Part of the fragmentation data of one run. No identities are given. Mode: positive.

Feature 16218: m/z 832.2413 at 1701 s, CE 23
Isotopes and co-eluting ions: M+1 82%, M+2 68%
Large, >30%: m/z 355.0701
Medium, 10-30%: m/z 221.0848; 239.0954; 281.0518; 299.0620; 359.0284; 415.0368; 429.0882
Small, <10%: m/z 337.3815; 503.1063

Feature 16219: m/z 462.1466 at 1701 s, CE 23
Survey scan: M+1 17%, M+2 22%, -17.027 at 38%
Large, >30%: m/z 68.0709; 71.9654; 75.1100; 137.1817; 173.1873; 178.8516

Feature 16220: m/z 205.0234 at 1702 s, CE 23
Large, >30%: m/z 205.0228
Small, <10%: m/z 110.1382; 189.2342

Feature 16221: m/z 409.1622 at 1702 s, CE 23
Large, >30%: m/z 355.9682; 409.1617
Medium, 10-30%: m/z 72.0859; 85.0218; 98.1148; 147.1921

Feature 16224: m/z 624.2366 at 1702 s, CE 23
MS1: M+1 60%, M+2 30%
Large, >30%: m/z 239.0956; 241.2108; 268.0533; 295.1031; 324.2964; 433.7796

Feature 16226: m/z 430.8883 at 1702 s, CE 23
Large, >30%: m/z 171.0672; 231.7749; 289.1511; 303.7862; 315.6789; 360.0298; 361.0264; 363.1746; 371.2910; 416.4924

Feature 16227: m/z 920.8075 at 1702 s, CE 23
Large, >30%: m/z 151.7931; 156.8474; 160.9989; 195.3285; 200.5491; 220.8887; 229.3925; 242.3207

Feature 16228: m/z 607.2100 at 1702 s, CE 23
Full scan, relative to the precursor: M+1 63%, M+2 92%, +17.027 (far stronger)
Large, >30%: m/z 157.0167; 208.2427; 342.4153; 360.0368; 371.9534; 384.4185; 391.6936; 399.1858; 408.9937; 520.4758

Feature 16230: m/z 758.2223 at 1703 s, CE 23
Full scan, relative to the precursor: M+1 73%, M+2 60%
Large, >30%: m/z 299.0617; 355.0697; 359.0286; 415.0367; 429.0882; 503.1066
Medium, 10-30%: m/z 221.0846; 239.0947; 281.0503
Small, <10%: m/z 167.0556

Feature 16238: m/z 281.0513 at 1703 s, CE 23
Large, >30%: m/z 88.9781; 117.8862; 149.1781; 254.0982; 281.0510

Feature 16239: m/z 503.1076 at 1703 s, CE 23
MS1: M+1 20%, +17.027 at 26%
Large, >30%: m/z 149.0444; 202.0657; 239.0944; 281.0513; 299.0616; 382.7910; 383.4435; 415.0367; 461.6542
Medium, 10-30%: m/z 279.7526

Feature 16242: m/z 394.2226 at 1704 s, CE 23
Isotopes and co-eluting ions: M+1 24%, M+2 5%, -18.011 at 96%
Large, >30%: m/z 69.8775; 86.0925; 90.0291; 166.0409; 213.0282; 273.1160; 327.8466

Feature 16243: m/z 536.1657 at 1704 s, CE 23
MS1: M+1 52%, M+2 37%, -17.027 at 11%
Large, >30%: m/z 281.0518; 299.0619; 415.0363; 503.1076
Medium, 10-30%: m/z 118.9151; 141.9741; 182.9630; 272.1205; 293.7242; 321.1871

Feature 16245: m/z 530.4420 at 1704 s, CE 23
Large, >30%: m/z 73.0044; 79.0136; 202.0657; 430.1400; 439.1615; 506.1708; 525.3563

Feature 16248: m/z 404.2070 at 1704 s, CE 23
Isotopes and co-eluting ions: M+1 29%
Large, >30%: m/z 115.1574; 148.1613; 226.0892; 394.7318

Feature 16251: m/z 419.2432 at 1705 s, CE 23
Large, >30%: m/z 74.0920; 85.9085; 90.9775; 97.9530; 306.7480; 372.2628

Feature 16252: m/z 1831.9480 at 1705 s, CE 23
Large, >30%: m/z 176.1989; 193.2990; 202.0891; 1082.5789; 1789.2568

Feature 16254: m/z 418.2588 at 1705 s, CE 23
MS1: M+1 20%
Large, >30%: m/z 69.0554; 77.0451; 102.0738; 234.8580; 237.1640; 269.0923; 329.3575; 343.2581

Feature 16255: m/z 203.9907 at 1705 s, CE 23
Large, >30%: m/z 203.9906
Medium, 10-30%: m/z 88.9782; 94.9232; 115.1083; 196.0911

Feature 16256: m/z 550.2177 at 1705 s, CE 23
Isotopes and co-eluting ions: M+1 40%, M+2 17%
Large, >30%: m/z 62.6022; 74.8166; 78.5453; 84.0252; 94.7003; 104.2751; 135.6884; 222.5173; 267.3339; 267.3559

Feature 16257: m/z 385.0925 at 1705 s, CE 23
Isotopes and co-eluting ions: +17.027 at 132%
Large, >30%: m/z 385.0916
Medium, 10-30%: m/z 79.9807; 190.8845; 216.1974; 255.3105; 309.0502; 364.7174

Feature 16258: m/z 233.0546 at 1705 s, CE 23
Large, >30%: m/z 233.0543
Medium, 10-30%: m/z 119.8977

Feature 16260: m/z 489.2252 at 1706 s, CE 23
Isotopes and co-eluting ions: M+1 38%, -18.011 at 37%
Large, >30%: m/z 489.2257
Medium, 10-30%: m/z 92.0931; 260.9529; 353.9133

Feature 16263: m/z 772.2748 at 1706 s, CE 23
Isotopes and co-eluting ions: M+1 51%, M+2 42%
Large, >30%: m/z 80.9479; 101.9177; 150.9627; 245.1739; 395.2318; 421.2621; 555.5119; 655.0311; 701.4737; 763.5464

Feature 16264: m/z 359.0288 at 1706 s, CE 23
Large, >30%: m/z 51.2846; 54.4969; 79.2861; 92.9586; 101.4173; 164.6637; 207.7027; 280.7357; 296.6470

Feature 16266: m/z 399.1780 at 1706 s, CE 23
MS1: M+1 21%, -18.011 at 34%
Large, >30%: m/z 399.1779
Small, <10%: m/z 56.0077; 71.9520; 141.8707; 178.0030; 181.8658; 332.0300

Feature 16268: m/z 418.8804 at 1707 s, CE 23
Large, >30%: m/z 54.7086; 59.1583; 64.6769; 86.8185; 96.6470; 102.0421; 142.2856; 159.5856; 162.6541

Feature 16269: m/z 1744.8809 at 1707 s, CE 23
Large, >30%: m/z 151.0998; 202.0888; 395.5654; 427.4340; 490.5052; 503.8730; 1066.3046; 1120.1459; 1223.7882; 1502.4628

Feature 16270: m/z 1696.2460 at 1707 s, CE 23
Large, >30%: m/z 178.6719; 191.2875; 208.2320; 251.3618; 346.2402; 560.0450; 628.2520; 632.0874; 877.9920; 1420.2200

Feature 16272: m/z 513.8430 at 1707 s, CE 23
Large, >30%: m/z 55.8322; 75.6202; 107.5342; 134.2145; 199.8098; 202.0657; 249.4497; 250.6247; 337.5862; 390.6189

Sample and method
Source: Homo sapiens
Instrument: Thermo Orbitrap Exploris 240
Preparation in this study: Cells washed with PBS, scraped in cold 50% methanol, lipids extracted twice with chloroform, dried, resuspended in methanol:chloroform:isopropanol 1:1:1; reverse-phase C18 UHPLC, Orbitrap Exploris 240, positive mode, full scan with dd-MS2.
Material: cultured fibroblast cells
Time: 48 hours post infection
Treatment: mock infection
Strain: HFF-hTERT fibroblasts
Sample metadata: infection status: Uninfected
Dataset: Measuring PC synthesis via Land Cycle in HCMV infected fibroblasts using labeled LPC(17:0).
